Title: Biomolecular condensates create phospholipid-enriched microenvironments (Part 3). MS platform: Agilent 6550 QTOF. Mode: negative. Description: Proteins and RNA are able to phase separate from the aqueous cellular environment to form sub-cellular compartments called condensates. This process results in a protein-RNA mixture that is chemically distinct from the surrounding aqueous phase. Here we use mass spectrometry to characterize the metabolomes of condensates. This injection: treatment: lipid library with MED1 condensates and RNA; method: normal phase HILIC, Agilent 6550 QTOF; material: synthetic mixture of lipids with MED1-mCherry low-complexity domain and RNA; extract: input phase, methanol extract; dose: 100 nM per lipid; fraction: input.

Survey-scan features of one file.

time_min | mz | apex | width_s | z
8.37 | 217.046 | 1.6e4 | 9 | -
8.37 | 327.032 | 1.6e4 | 70 | -
8.37 | 143.074 | 1.3e4 | 34 | -
8.37 | 487.027 | 1.3e4 | 15 | -
8.37 | 289.263 | 1.2e4 | 6 | -
8.37 | 217.071 | 1.2e4 | 8 | -
8.37 | 202.999 | 1.2e4 | 34 | -
8.37 | 146.989 | 1.2e4 | 68 | -
8.37 | 317.019 | 1.1e4 | 24 | -
8.37 | 215.067 | 1.0e4 | 21 | -
8.39 | 112.938 | 3.0e4 | 19 | -
8.39 | 146.045 | 2.9e4 | 7 | -
8.39 | 170.991 | 2.2e4 | 75 | -
8.39 | 289.960 | 2.1e4 | 9 | -
8.39 | 250.002 | 1.8e4 | 8 | -
8.39 | 39.004 | 1.7e4 | 67 | -
8.39 | 204.054 | 1.6e4 | 6 | -
8.39 | 352.042 | 1.4e4 | 4 | -
8.39 | 309.001 | 1.4e4 | 55 | -
8.39 | 357.024 | 1.2e4 | 13 | -
8.39 | 285.004 | 1.2e4 | 67 | -
8.39 | 418.059 | 1.1e4 | 10 | -
8.40 | 725.091 | 1.5e4 | 6 | -
8.40 | 246.991 | 1.3e4 | 8 | -
8.40 | 359.005 | 1.3e4 | 37 | -
8.40 | 241.007 | 1.2e4 | 7 | -
8.40 | 239.022 | 1.2e4 | 11 | -
8.42 | 253.001 | 2.5e4 | 82 | -
8.42 | 259.005 | 1.3e4 | 67 | -
8.42 | 441.008 | 9.4e3 | 51 | -
8.42 | 525.014 | 8.1e3 | 15 | -
8.42 | 381.011 | 8.1e3 | 10 | -
8.42 | 343.012 | 8.1e3 | 19 | -
8.44 | 433.015 | 2.1e4 | 33 | -
8.44 | 530.991 | 1.6e4 | 27 | -
8.44 | 355.011 | 8.9e3 | 6 | -
8.44 | 505.012 | 8.9e3 | 17 | -
8.44 | 437.014 | 8.6e3 | 17 | -
8.44 | 507.016 | 8.1e3 | 16 | -
8.44 | 365.009 | 7.8e3 | 14 | -
8.44 | 551.020 | 7.7e3 | 16 | -
8.44 | 485.010 | 7.4e3 | 16 | -
8.44 | 395.008 | 7.2e3 | 14 | -
8.44 | 515.019 | 7.1e3 | 10 | -
8.44 | 533.011 | 6.8e3 | 16 | -
8.44 | 445.012 | 6.7e3 | 10 | -
8.45 | 435.007 | 9.9e3 | 10 | -
8.45 | 305.006 | 9.1e3 | 19 | -
8.45 | 487.017 | 8.2e3 | 17 | -
8.45 | 378.016 | 7.8e3 | 18 | -
8.45 | 549.018 | 7.8e3 | 16 | -
8.45 | 339.009 | 7.4e3 | 16 | -
8.45 | 537.016 | 7.1e3 | 17 | -
8.45 | 463.017 | 6.9e3 | 17 | -
8.45 | 383.014 | 6.5e3 | 17 | -
8.45 | 547.016 | 6.5e3 | 16 | -
8.45 | 599.020 | 6.3e3 | 9 | -
8.45 | 653.032 | 6.2e3 | 6 | -
8.47 | 330.893 | 1.6e4 | 52 | -
8.47 | 493.011 | 8.2e3 | 15 | -
8.47 | 628.951 | 8.1e3 | 11 | -
8.47 | 379.013 | 8.1e3 | 15 | -
8.47 | 366.017 | 7.6e3 | 15 | -
8.47 | 499.014 | 7.3e3 | 17 | -
8.47 | 569.019 | 7.3e3 | 16 | -
8.47 | 265.108 | 7.0e3 | 16 | -
8.47 | 573.014 | 6.9e3 | 16 | -
8.47 | 425.015 | 6.9e3 | 6 | -
8.47 | 332.021 | 6.9e3 | 17 | -
8.47 | 471.014 | 6.9e3 | 6 | -
8.47 | 563.020 | 6.7e3 | 9 | -
8.47 | 204.992 | 6.4e3 | 5 | -
8.49 | 323.021 | 3.1e4 | 22 | 2
8.49 | 509.004 | 1.5e4 | 21 | -
8.49 | 431.012 | 1.3e4 | 19 | -
8.49 | 455.005 | 1.3e4 | 9 | -
8.49 | 330.022 | 9.5e3 | 5 | -
8.49 | 241.003 | 8.9e3 | 9 | -
8.49 | 665.024 | 7.8e3 | 11 | -
8.49 | 545.012 | 7.8e3 | 13 | -
8.49 | 265.003 | 7.3e3 | 9 | -
8.49 | 619.018 | 7.1e3 | 5 | -
8.49 | 541.010 | 7.1e3 | 11 | -
8.49 | 266.020 | 6.7e3 | 15 | -
8.49 | 429.014 | 6.5e3 | 9 | -
8.50 | 236.884 | 1.1e4 | 6 | -
8.50 | 189.040 | 9.4e3 | 8 | -
8.50 | 298.025 | 7.9e3 | 15 | -
8.50 | 511.010 | 7.6e3 | 13 | -
8.50 | 287.004 | 7.6e3 | 10 | -
8.50 | 443.013 | 7.2e3 | 13 | -
8.50 | 128.997 | 6.4e3 | 17 | -
8.52 | 196.925 | 3.7e4 | 11 | -
8.52 | 173.081 | 2.8e4 | 22 | -
8.52 | 119.035 | 1.4e4 | 68 | -
8.52 | 197.019 | 1.2e4 | 18 | -
8.52 | 180.991 | 1.1e4 | 66 | -
8.52 | 182.012 | 9.8e3 | 16 | -
8.52 | 980.019 | 9.4e3 | 19 | -
8.52 | 491.008 | 9.1e3 | 17 | -
8.52 | 307.008 | 9.0e3 | 18 | -
8.52 | 179.072 | 8.1e3 | 15 | -
8.52 | 79.957 | 7.5e3 | 15 | -
8.52 | 268.013 | 7.4e3 | 14 | -
8.52 | 477.006 | 7.1e3 | 12 | -
8.52 | 140.000 | 6.2e3 | 12 | -
8.54 | 152.988 | 1.4e4 | 11 | -
8.54 | 409.002 | 1.3e4 | 51 | -
8.54 | 149.046 | 1.1e4 | 8 | -
8.54 | 193.037 | 1.1e4 | 12 | -
8.54 | 523.012 | 8.0e3 | 17 | -
8.54 | 555.012 | 7.7e3 | 12 | -
8.54 | 274.018 | 7.7e3 | 12 | -
8.54 | 453.009 | 7.5e3 | 17 | -
8.54 | 283.009 | 7.2e3 | 16 | -
8.54 | 501.017 | 6.8e3 | 13 | -
8.54 | 479.013 | 6.5e3 | 16 | -
8.54 | 194.089 | 6.1e3 | 13 | -
8.54 | 320.012 | 5.7e3 | 8 | -
8.55 | 226.998 | 1.5e4 | 10 | -
8.55 | 326.994 | 1.4e4 | 68 | -
8.55 | 274.896 | 1.3e4 | 18 | -
8.55 | 324.021 | 1.0e4 | 15 | -
8.55 | 407.143 | 9.7e3 | 14 | -
8.55 | 393.048 | 8.4e3 | 13 | -
8.55 | 427.005 | 8.3e3 | 10 | -
8.55 | 489.019 | 7.2e3 | 13 | -
8.55 | 73.029 | 7.0e3 | 17 | -
8.55 | 400.020 | 6.0e3 | 7 | -
8.57 | 213.186 | 2.2e4 | 74 | -
8.57 | 205.160 | 1.1e4 | 66 | -
8.57 | 508.043 | 8.5e3 | 13 | -
8.57 | 465.016 | 7.5e3 | 16 | -
8.57 | 395.244 | 6.9e3 | 15 | -
8.57 | 634.056 | 6.7e3 | 17 | -
8.57 | 206.157 | 6.2e3 | 7 | -
8.57 | 583.023 | 5.9e3 | 7 | -
8.59 | 241.217 | 4.0e4 | 120 | 1
8.59 | 178.072 | 3.1e4 | 14 | -
8.59 | 336.859 | 2.2e4 | 23 | -
8.59 | 156.928 | 1.9e4 | 29 | -
8.59 | 182.994 | 1.7e4 | 6 | -
8.59 | 330.028 | 1.6e4 | 10 | -
8.59 | 270.989 | 1.5e4 | 16 | -
8.59 | 226.003 | 1.2e4 | 16 | -
8.59 | 157.088 | 1.1e4 | 18 | -
8.59 | 135.971 | 1.1e4 | 66 | -
8.59 | 353.213 | 1.0e4 | 36 | -
8.59 | 419.025 | 1.0e4 | 18 | -
8.59 | 304.024 | 1.0e4 | 13 | -
8.59 | 121.030 | 1.0e4 | 22 | -
8.59 | 281.248 | 9.7e3 | 20 | -
8.59 | 284.941 | 9.5e3 | 17 | -
8.59 | 314.871 | 8.4e3 | 8 | -
8.59 | 406.160 | 7.6e3 | 12 | -
8.59 | 407.015 | 7.6e3 | 16 | -
8.59 | 129.019 | 7.4e3 | 11 | -
8.59 | 314.017 | 6.7e3 | 14 | -
8.59 | 353.342 | 6.5e3 | 8 | -
8.59 | 466.020 | 6.3e3 | 8 | -
8.60 | 157.123 | 3.2e4 | 101 | -
8.60 | 294.943 | 2.0e4 | 71 | -
8.60 | 185.155 | 1.9e4 | 70 | -
8.60 | 294.983 | 1.2e4 | 61 | -
8.60 | 374.897 | 1.1e4 | 21 | -
8.60 | 655.420 | 9.9e3 | 21 | -
8.60 | 273.010 | 9.7e3 | 18 | -
8.60 | 131.945 | 8.8e3 | 22 | -
8.60 | 170.012 | 8.5e3 | 18 | -
8.60 | 287.007 | 8.2e3 | 9 | -
8.60 | 225.146 | 7.7e3 | 18 | -
8.60 | 218.945 | 7.7e3 | 9 | -
8.60 | 297.162 | 6.9e3 | 10 | -
8.60 | 367.213 | 6.5e3 | 15 | -
8.60 | 237.147 | 6.5e3 | 9 | -
8.62 | 97.960 | 3.1e4 | 30 | -
8.62 | 331.038 | 2.6e4 | 7 | -
8.62 | 297.279 | 1.9e4 | 71 | -
8.62 | 270.252 | 1.0e4 | 20 | -
8.62 | 218.991 | 9.3e3 | 20 | -
8.62 | 236.997 | 9.3e3 | 11 | -
8.62 | 357.017 | 9.2e3 | 12 | -
8.62 | 385.006 | 9.1e3 | 21 | -
8.62 | 412.840 | 7.9e3 | 9 | -
8.62 | 356.038 | 7.2e3 | 6 | -
8.62 | 709.070 | 7.2e3 | 11 | -
8.62 | 215.092 | 6.4e3 | 4 | -
8.62 | 384.016 | 6.2e3 | 15 | -
8.62 | 267.125 | 5.9e3 | 9 | -
8.63 | 234.158 | 3.5e4 | 157 | -
8.63 | 376.997 | 1.1e4 | 14 | -
8.63 | 296.922 | 1.0e4 | 16 | -
8.63 | 355.007 | 1.0e4 | 12 | -
8.63 | 231.175 | 1.0e4 | 28 | -
8.63 | 158.939 | 9.3e3 | 19 | -
8.63 | 337.205 | 9.1e3 | 18 | -
8.63 | 185.117 | 9.0e3 | 20 | -
8.63 | 352.864 | 8.8e3 | 10 | -
8.63 | 473.011 | 8.4e3 | 16 | -
8.63 | 201.113 | 8.1e3 | 17 | -
8.63 | 199.098 | 7.6e3 | 18 | -
8.63 | 372.020 | 6.5e3 | 9 | -
8.63 | 215.067 | 6.5e3 | 6 | -
8.63 | 300.013 | 5.7e3 | 8 | -
8.65 | 334.863 | 2.0e4 | 26 | -
8.65 | 251.093 | 9.4e3 | 15 | -
8.65 | 343.018 | 9.1e3 | 7 | -
8.65 | 456.807 | 8.7e3 | 14 | -
8.65 | 333.020 | 8.6e3 | 15 | -
8.65 | 186.085 | 8.1e3 | 19 | -
8.65 | 372.866 | 7.7e3 | 8 | -
8.65 | 289.007 | 7.2e3 | 5 | -
8.65 | 299.013 | 7.2e3 | 6 | -
8.65 | 452.875 | 6.9e3 | 6 | -
8.65 | 454.011 | 6.4e3 | 6 | -
8.65 | 425.015 | 6.3e3 | 7 | -
8.65 | 565.021 | 5.9e3 | 8 | -
8.67 | 235.923 | 1.3e4 | 63 | -
8.67 | 376.023 | 8.7e3 | 17 | -
8.67 | 430.836 | 8.4e3 | 6 | -
8.67 | 371.868 | 8.3e3 | 8 | -
8.67 | 241.008 | 8.2e3 | 7 | -
8.67 | 345.146 | 8.1e3 | 11 | -
8.67 | 350.911 | 8.0e3 | 9 | -
8.67 | 209.155 | 7.8e3 | 13 | -
8.67 | 324.918 | 7.1e3 | 11 | -
8.67 | 358.054 | 7.0e3 | 7 | -
8.67 | 398.022 | 6.3e3 | 6 | -
8.68 | 127.002 | 8.8e3 | 19 | -
8.68 | 34.968 | 8.1e3 | 13 | -
8.68 | 393.267 | 8.0e3 | 18 | -
8.68 | 381.014 | 7.2e3 | 7 | -
8.68 | 447.015 | 6.2e3 | 15 | -
8.70 | 401.997 | 1.5e4 | 9 | -
8.70 | 204.063 | 8.6e3 | 5 | -
8.70 | 306.908 | 8.3e3 | 10 | -
8.72 | 276.046 | 3.0e4 | 18 | -
8.72 | 250.146 | 1.2e4 | 67 | -
8.72 | 516.000 | 9.2e3 | 7 | -
8.73 | 243.087 | 3.6e4 | 9 | -
8.73 | 147.030 | 1.1e4 | 18 | -
8.73 | 203.000 | 1.1e4 | 9 | -
8.75 | 284.049 | 3.3e4 | 14 | -
8.75 | 249.976 | 1.8e4 | 68 | -
8.75 | 364.031 | 9.9e3 | 12 | -
8.77 | 182.989 | 1.6e4 | 22 | -
8.77 | 382.017 | 1.6e4 | 14 | -
8.77 | 244.057 | 1.2e4 | 15 | -
8.77 | 231.002 | 9.0e3 | 20 | -
8.78 | 174.088 | 2.5e4 | 24 | -
8.78 | 189.040 | 2.1e4 | 9 | -
8.78 | 227.165 | 1.0e4 | 9 | -
8.80 | 324.026 | 1.1e4 | 36 | -
8.80 | 358.020 | 1.1e4 | 9 | -
8.83 | 341.045 | 1.7e4 | 26 | -
8.83 | 460.020 | 1.1e4 | 24 | -
8.83 | 243.061 | 9.3e3 | 5 | -
8.85 | 159.067 | 3.4e4 | 29 | -
8.85 | 418.026 | 1.3e4 | 38 | -
8.85 | 201.077 | 1.1e4 | 10 | -
8.85 | 320.998 | 1.0e4 | 29 | -
8.87 | 342.020 | 1.9e4 | 52 | -
8.87 | 261.033 | 1.5e4 | 15 | -
8.87 | 204.016 | 1.3e4 | 13 | -
8.87 | 301.027 | 1.3e4 | 15 | -
8.87 | 236.004 | 8.2e3 | 19 | -
8.87 | 169.956 | 7.9e3 | 7 | -
8.87 | 169.060 | 7.7e3 | 6 | -
8.87 | 304.020 | 7.3e3 | 8 | -
8.88 | 305.999 | 2.3e4 | 17 | -
8.88 | 112.938 | 9.4e3 | 23 | -
8.88 | 452.876 | 8.2e3 | 10 | -
8.88 | 134.034 | 7.8e3 | 8 | -
8.88 | 265.008 | 7.0e3 | 5 | -
8.88 | 199.014 | 7.0e3 | 7 | -
8.90 | 161.045 | 2.1e4 | 10 | -
8.90 | 383.975 | 1.1e4 | 10 | -
8.90 | 343.018 | 1.0e4 | 8 | -
8.90 | 282.033 | 9.3e3 | 13 | -
8.90 | 508.047 | 8.9e3 | 17 | -
8.90 | 320.020 | 8.3e3 | 6 | -
8.90 | 473.016 | 7.6e3 | 6 | -
8.90 | 617.051 | 7.4e3 | 13 | -
8.90 | 281.068 | 6.9e3 | 6 | -
8.90 | 188.018 | 6.8e3 | 7 | -
8.90 | 314.067 | 6.2e3 | 9 | -
8.92 | 174.000 | 1.3e4 | 7 | -
8.92 | 156.029 | 1.2e4 | 17 | -
8.92 | 321.002 | 1.2e4 | 14 | -
8.92 | 196.904 | 1.1e4 | 26 | -
8.92 | 287.005 | 8.4e3 | 8 | -
8.92 | 154.015 | 8.1e3 | 6 | -
8.92 | 191.038 | 7.4e3 | 12 | -
8.92 | 339.326 | 7.1e3 | 8 | -
8.92 | 181.027 | 6.4e3 | 5 | -
8.93 | 173.047 | 2.1e4 | 9 | -
8.93 | 157.001 | 1.6e4 | 61 | -
8.93 | 434.862 | 1.5e4 | 44 | -
8.93 | 616.059 | 1.4e4 | 67 | -
8.93 | 197.021 | 8.3e3 | 22 | -
8.93 | 139.999 | 8.3e3 | 23 | -
8.93 | 208.023 | 7.5e3 | 18 | -
8.93 | 297.007 | 7.3e3 | 20 | -
8.93 | 113.926 | 7.0e3 | 5 | -
8.93 | 443.016 | 6.9e3 | 18 | -
8.93 | 451.006 | 6.8e3 | 8 | -
8.93 | 129.019 | 6.7e3 | 12 | -
8.95 | 177.994 | 9.8e3 | 7 | -
8.95 | 270.252 | 9.5e3 | 26 | -
8.95 | 289.008 | 9.3e3 | 17 | -
8.95 | 457.013 | 6.6e3 | 9 | -
8.95 | 237.147 | 6.5e3 | 8 | -
8.97 | 367.012 | 1.7e4 | 32 | -
8.97 | 376.987 | 1.5e4 | 13 | -
8.97 | 371.006 | 1.1e4 | 5 | -
8.97 | 131.007 | 1.1e4 | 17 | -
8.97 | 411.021 | 8.9e3 | 6 | -
8.97 | 209.154 | 8.8e3 | 22 | -
8.97 | 207.004 | 8.6e3 | 10 | -
8.97 | 299.010 | 6.6e3 | 11 | -
8.97 | 60.993 | 6.5e3 | 9 | -
8.97 | 314.015 | 6.3e3 | 12 | -
8.98 | 358.004 | 2.1e4 | 10 | -
8.98 | 369.005 | 2.1e4 | 15 | -
8.98 | 374.983 | 2.0e4 | 10 | -
8.98 | 359.005 | 1.7e4 | 20 | -
8.98 | 548.944 | 1.5e4 | 9 | -
8.98 | 142.996 | 1.2e4 | 67 | -
8.98 | 550.942 | 1.1e4 | 7 | -
8.98 | 709.005 | 1.1e4 | 8 | -
8.98 | 711.007 | 1.0e4 | 9 | -
8.98 | 707.008 | 9.7e3 | 10 | -
8.98 | 323.524 | 9.4e3 | 23 | -
8.98 | 552.942 | 8.6e3 | 6 | -
8.98 | 126.092 | 8.3e3 | 9 | -
8.98 | 412.828 | 8.0e3 | 7 | -
8.98 | 265.013 | 7.6e3 | 13 | -
8.98 | 167.019 | 6.9e3 | 8 | -
8.98 | 283.010 | 6.8e3 | 12 | -
9.00 | 176.997 | 1.9e4 | 28 | -
9.00 | 359.000 | 1.6e4 | 9 | -
9.00 | 210.006 | 1.4e4 | 17 | -
9.00 | 370.015 | 1.1e4 | 10 | -
9.00 | 210.932 | 1.1e4 | 10 | -
9.00 | 376.025 | 9.5e3 | 24 | -
9.00 | 271.926 | 9.1e3 | 24 | -
9.00 | 447.025 | 8.2e3 | 7 | -
9.00 | 318.013 | 7.4e3 | 12 | -
9.00 | 645.084 | 7.2e3 | 8 | -
9.00 | 137.999 | 7.0e3 | 7 | -
9.00 | 41.998 | 6.4e3 | 8 | -
9.00 | 415.017 | 6.3e3 | 10 | -
9.00 | 295.889 | 6.2e3 | 7 | -
9.00 | 245.036 | 6.1e3 | 4 | -
9.00 | 485.018 | 5.9e3 | 8 | -
9.02 | 175.995 | 2.3e4 | 13 | -
9.02 | 215.061 | 1.1e4 | 6 | -
9.02 | 166.017 | 1.0e4 | 15 | -
9.02 | 305.013 | 9.6e3 | 7 | -
9.02 | 284.941 | 8.5e3 | 19 | -
9.02 | 236.996 | 8.5e3 | 12 | -
9.02 | 335.902 | 8.3e3 | 9 | -
9.02 | 209.012 | 8.3e3 | 11 | -
9.02 | 483.024 | 7.3e3 | 18 | -
9.02 | 366.019 | 7.2e3 | 22 | -
9.02 | 273.017 | 7.2e3 | 7 | -
9.02 | 416.023 | 7.0e3 | 15 | -
9.02 | 88.004 | 6.7e3 | 7 | -
9.02 | 330.018 | 6.6e3 | 10 | -
9.02 | 296.017 | 6.5e3 | 7 | -
9.03 | 185.057 | 2.8e4 | 18 | -
9.03 | 101.061 | 1.4e4 | 68 | -
9.03 | 270.992 | 1.3e4 | 45 | -
9.03 | 288.950 | 1.3e4 | 27 | -
9.03 | 323.071 | 9.2e3 | 13 | -
9.03 | 405.019 | 8.8e3 | 19 | -
9.03 | 378.015 | 7.4e3 | 17 | -
9.03 | 427.003 | 7.3e3 | 20 | -
9.03 | 187.025 | 7.0e3 | 13 | -
9.03 | 365.013 | 6.9e3 | 20 | -
9.03 | 459.011 | 6.4e3 | 10 | -
9.05 | 703.008 | 1.6e4 | 11 | 1
9.05 | 141.067 | 1.1e4 | 13 | -
9.05 | 241.005 | 8.1e3 | 15 | -
9.05 | 248.022 | 7.8e3 | 14 | -
9.05 | 404.020 | 7.2e3 | 21 | -
9.05 | 300.015 | 7.1e3 | 6 | -
9.05 | 242.220 | 6.8e3 | 23 | -
9.05 | 425.016 | 6.4e3 | 11 | -
9.06 | 253.914 | 3.0e4 | 52 | -
9.06 | 305.009 | 9.6e3 | 8 | -
9.06 | 204.992 | 7.8e3 | 13 | -
9.06 | 722.997 | 7.1e3 | 4 | -
9.08 | 254.912 | 3.8e4 | 52 | -
9.08 | 266.931 | 2.0e4 | 49 | -
9.08 | 205.032 | 1.3e4 | 15 | -
9.08 | 370.057 | 1.1e4 | 25 | -
9.08 | 207.006 | 1.0e4 | 20 | -
9.08 | 444.975 | 1.0e4 | 7 | -
9.08 | 429.018 | 7.9e3 | 22 | -
